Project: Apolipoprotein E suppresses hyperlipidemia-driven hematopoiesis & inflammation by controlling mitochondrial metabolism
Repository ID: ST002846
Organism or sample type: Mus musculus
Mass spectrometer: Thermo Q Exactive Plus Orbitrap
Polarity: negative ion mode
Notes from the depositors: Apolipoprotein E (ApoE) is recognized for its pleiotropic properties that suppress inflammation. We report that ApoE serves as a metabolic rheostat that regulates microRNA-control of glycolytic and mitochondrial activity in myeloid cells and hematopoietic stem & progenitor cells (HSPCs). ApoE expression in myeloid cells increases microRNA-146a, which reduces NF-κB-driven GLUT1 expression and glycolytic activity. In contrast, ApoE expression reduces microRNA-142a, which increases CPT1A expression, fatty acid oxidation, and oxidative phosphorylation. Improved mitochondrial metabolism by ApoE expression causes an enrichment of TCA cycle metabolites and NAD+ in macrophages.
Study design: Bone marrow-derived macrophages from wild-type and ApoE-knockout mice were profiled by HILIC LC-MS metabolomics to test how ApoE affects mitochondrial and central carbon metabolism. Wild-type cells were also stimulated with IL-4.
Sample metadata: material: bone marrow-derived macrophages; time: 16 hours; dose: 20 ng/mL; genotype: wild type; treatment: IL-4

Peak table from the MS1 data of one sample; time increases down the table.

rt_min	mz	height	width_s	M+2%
12.12	440.0755	7.8e4	10	-
12.12	273.0568	5.5e4	44	-
12.12	158.9948	5.5e4	32	-
12.12	149.9951	5.4e4	15	-
12.12	327.0679	5.4e4	44	-
12.15	371.1054	1.5e5	19	-
12.15	319.0085	1.3e5	39	-
12.15	119.0307	8.6e4	34	-
12.15	826.1134	7.2e4	14	-
12.15	300.0681	7.2e4	44	-
12.15	189.0407	6.1e4	7	-
12.15	274.1044	5.1e4	12	-
12.15	218.0131	4.7e4	15	-
12.18	744.1092	5.2e5	12	-
12.18	232.9249	5.1e5	31	-
12.18	540.0543	4.7e5	10	-
12.18	174.9540	4.6e5	14	-
12.18	96.9762	4.3e5	29	-
12.18	173.9578	2.7e5	20	-
12.18	154.9477	2.6e5	17	-
12.18	198.9905	2.0e5	15	-
12.18	645.0824	1.8e5	8	-
12.18	257.0157	1.5e5	22	-
12.18	662.6067	1.5e5	7	-
12.18	256.9614	1.4e5	31	-
12.18	427.0147	1.1e5	12	-
12.18	292.9462	1.0e5	17	-
12.18	73.5701	8.6e4	7	-
12.18	233.9245	8.1e4	29	-
12.18	310.9025	7.4e4	49	-
12.18	758.0965	7.3e4	8	-
12.18	373.1022	7.1e4	22	-
12.18	229.0832	6.7e4	12	-
12.18	698.0836	6.5e4	8	-
12.18	306.0500	6.1e4	10	-
12.18	233.9787	5.7e4	31	-
12.18	442.1427	5.6e4	22	-
12.18	343.0531	5.2e4	19	-
12.18	73.5690	4.9e4	8	-
12.21	156.9977	9.7e5	39	-
12.21	120.0385	4.9e5	89	-
12.21	405.0326	2.5e5	12	-
12.21	371.5517	1.8e5	10	-
12.21	345.0110	1.2e5	14	-
12.21	134.9502	1.2e5	31	-
12.21	186.0774	9.1e4	60	-
12.21	760.0864	7.6e4	10	-
12.21	176.9495	7.2e4	15	-
12.21	644.0342	7.0e4	13	-
12.21	389.5168	6.6e4	8	-
12.21	157.9973	5.6e4	17	-
12.21	280.1043	4.8e4	10	-
12.24	628.0599	6.7e5	10	-
12.24	141.0622	2.4e5	27	-
12.24	89.0275	6.3e4	24	-
12.24	67.3445	6.0e4	7	-
12.26	141.0355	1.3e5	8	-
12.26	710.0646	1.1e5	12	-
12.26	260.0890	5.5e4	15	-
12.29	269.0896	5.4e4	10	-
12.32	344.0066	1.2e5	12	-
12.32	347.0407	1.1e5	12	-
12.32	281.0016	8.6e4	39	-
12.32	119.0316	7.1e4	24	-
12.32	140.2406	7.0e4	20	-
12.32	294.0281	6.0e4	12	-
12.35	141.0636	2.2e5	12	-
12.35	481.1075	1.5e5	10	-
12.35	141.0370	1.3e5	22	-
12.35	145.0875	4.9e4	17	-
12.38	293.0288	6.3e5	12	-
12.38	140.9548	2.6e5	20	-
12.38	114.9364	1.7e5	27	-
12.38	119.9470	1.3e5	12	-
12.38	406.0935	9.7e4	15	-
12.41	295.0259	2.4e5	12	-
12.41	178.9729	2.1e5	15	-
12.41	190.9706	1.8e5	44	-
12.41	361.0554	1.1e5	12	-
12.41	176.9978	5.9e4	25	-
12.41	547.1210	5.5e4	7	-
12.41	260.9760	5.1e4	10	-
12.41	121.9441	5.1e4	10	-
12.43	140.9722	2.2e5	12	-
12.43	236.9530	1.8e5	15	-
12.43	98.9719	8.0e4	47	-
12.43	271.0412	7.1e4	39	-
12.43	254.9749	6.1e4	25	-
12.46	250.9818	1.3e6	29	-
12.46	210.9316	1.3e6	22	-
12.46	252.9787	5.2e5	29	-
12.46	132.9531	2.7e5	27	-
12.46	125.9003	1.8e5	15	-
12.46	212.9277	1.4e5	12	-
12.46	219.0622	1.1e5	12	-
12.46	251.9808	1.1e5	36	-
12.46	201.0519	7.9e4	9	-
12.46	253.9782	4.8e4	20	-
12.49	130.9575	8.4e5	31	-
12.49	333.0597	7.9e5	9	-
